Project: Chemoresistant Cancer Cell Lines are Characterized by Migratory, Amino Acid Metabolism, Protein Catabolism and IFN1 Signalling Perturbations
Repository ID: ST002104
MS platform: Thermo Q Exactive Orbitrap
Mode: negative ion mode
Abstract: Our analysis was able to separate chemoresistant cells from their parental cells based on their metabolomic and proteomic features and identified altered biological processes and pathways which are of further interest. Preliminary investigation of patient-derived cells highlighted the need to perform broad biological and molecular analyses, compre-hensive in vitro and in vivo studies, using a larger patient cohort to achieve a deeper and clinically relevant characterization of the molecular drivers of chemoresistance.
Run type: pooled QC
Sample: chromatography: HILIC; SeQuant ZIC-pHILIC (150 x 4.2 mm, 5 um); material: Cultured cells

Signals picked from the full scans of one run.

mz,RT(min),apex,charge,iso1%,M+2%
143.919,29.42,1.0e6,-,-,-
208.833,29.42,4.3e5,-,-,-
141.920,29.47,2.1e6,-,-,-
280.795,29.48,4.7e5,-,-,-
275.838,29.50,3.8e5,-,-,-
205.795,29.51,5.5e5,-,-,-
205.864,29.51,5.4e5,-,-,-
203.797,29.51,4.7e5,-,-,-
100.985,29.54,5.3e5,-,-,-
205.858,29.54,4.1e5,-,-,-
392.663,29.56,8.1e5,-,-,-
307.726,29.56,6.6e5,-,-,-
324.770,29.56,3.8e5,-,-,-
89.024,29.59,2.3e6,1,6,-
188.870,29.59,4.2e5,-,-,-
203.818,29.60,4.3e5,-,-,-
277.836,29.64,3.8e5,-,-,-
205.795,29.73,4.8e5,-,-,-
203.797,29.76,3.9e5,-,-,-
205.869,29.82,6.2e5,-,-,-
203.870,29.82,5.6e5,-,-,-
396.658,29.88,5.3e5,-,-,-
205.800,29.88,5.0e5,-,-,-
203.802,29.88,4.3e5,-,-,-
186.905,29.89,9.7e5,-,-,-
188.903,29.92,4.5e5,-,-,-
203.850,29.97,4.7e5,-,-,-
100.985,30.05,5.7e5,-,-,-
228.829,30.06,5.8e5,-,-,-
89.024,30.15,2.4e6,-,-,-
205.865,30.33,4.9e5,-,-,-
205.868,30.37,6.6e5,-,-,-
203.868,30.37,5.9e5,-,-,-
205.800,30.37,4.7e5,-,-,-
203.803,30.37,4.2e5,-,-,-
294.799,30.37,3.7e5,-,-,-
89.024,30.43,2.5e6,1,6,-
89.024,30.52,2.2e6,-,-,-
205.866,30.52,3.8e5,-,-,-
203.850,30.55,4.2e5,-,-,-
205.800,30.59,3.9e5,-,-,-
89.024,30.61,2.2e6,-,-,-
205.868,30.67,4.1e5,-,-,-
89.024,30.70,2.3e6,1,6,-
294.799,30.84,3.7e5,-,-,-
205.869,30.88,4.5e5,-,-,-
205.799,30.88,3.8e5,-,-,-
89.024,30.96,2.1e6,-,-,-
89.024,31.08,2.3e6,-,-,-
100.985,31.12,6.3e5,-,-,-
205.848,31.12,4.1e5,-,-,-
89.024,31.22,2.2e6,-,-,-
205.799,31.29,3.9e5,-,-,-
203.802,31.29,3.7e5,-,-,-
203.869,31.32,5.5e5,-,-,-
205.867,31.32,5.1e5,-,-,-
89.024,31.44,2.3e6,-,-,-
89.024,31.58,2.4e6,-,-,-
89.024,31.70,2.3e6,-,-,-
